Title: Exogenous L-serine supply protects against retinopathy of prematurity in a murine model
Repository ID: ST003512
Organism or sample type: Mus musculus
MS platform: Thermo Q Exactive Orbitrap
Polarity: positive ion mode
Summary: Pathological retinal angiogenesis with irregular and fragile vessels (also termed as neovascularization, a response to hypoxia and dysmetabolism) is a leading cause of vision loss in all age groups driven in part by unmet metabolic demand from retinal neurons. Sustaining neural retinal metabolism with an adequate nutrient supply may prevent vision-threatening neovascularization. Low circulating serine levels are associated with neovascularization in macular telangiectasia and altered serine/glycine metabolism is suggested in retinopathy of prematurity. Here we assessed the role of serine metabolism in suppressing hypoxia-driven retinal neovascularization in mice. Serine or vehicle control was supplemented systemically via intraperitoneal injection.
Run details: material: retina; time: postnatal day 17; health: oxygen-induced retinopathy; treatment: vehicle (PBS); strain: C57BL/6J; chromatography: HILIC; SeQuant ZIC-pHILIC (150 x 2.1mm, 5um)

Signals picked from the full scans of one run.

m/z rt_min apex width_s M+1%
160.060 9.63 1.5e5 8 -
78.344 9.63 8.5e4 15 -
84.549 9.63 7.9e4 20 -
239.000 9.65 1.3e5 33 -
266.104 9.65 8.3e4 128 -
203.048 9.65 6.3e4 7 -
237.910 9.65 6.1e4 18 -
263.037 9.65 5.7e4 11 -
105.954 9.65 5.4e4 47 -
192.050 9.65 3.4e4 11 -
138.083 9.67 1.8e5 7 -
281.047 9.67 1.0e5 41 -
250.987 9.67 4.2e4 6 -
170.096 9.67 4.2e4 61 -
98.071 9.67 2.7e4 11 -
89.108 9.67 2.6e4 25 -
145.979 9.67 2.4e4 65 -
247.128 9.69 2.1e5 7 -
666.130 9.69 1.1e5 10 -
130.966 9.69 7.9e4 107 -
280.045 9.69 5.3e4 14 -
338.341 9.69 5.3e4 69 -
123.040 9.69 2.7e4 7 -
258.063 9.72 1.0e5 19 -
181.064 9.72 6.9e4 11 -
205.073 9.72 5.6e4 6 -
189.073 9.72 2.9e4 8 -
310.130 9.72 2.7e4 35 -
111.055 9.72 2.5e4 28 -
183.043 9.74 1.6e5 11 -
248.077 9.74 1.2e5 10 -
126.022 9.74 7.4e4 13 -
93.057 9.74 4.3e4 10 -
206.101 9.74 3.4e4 7 -
282.032 9.74 3.1e4 13 -
333.568 9.74 2.9e4 7 -
238.085 9.74 2.6e4 11 -
190.057 9.74 2.5e4 29 -
279.529 9.74 2.4e4 17 -
246.094 9.74 2.3e4 6 -
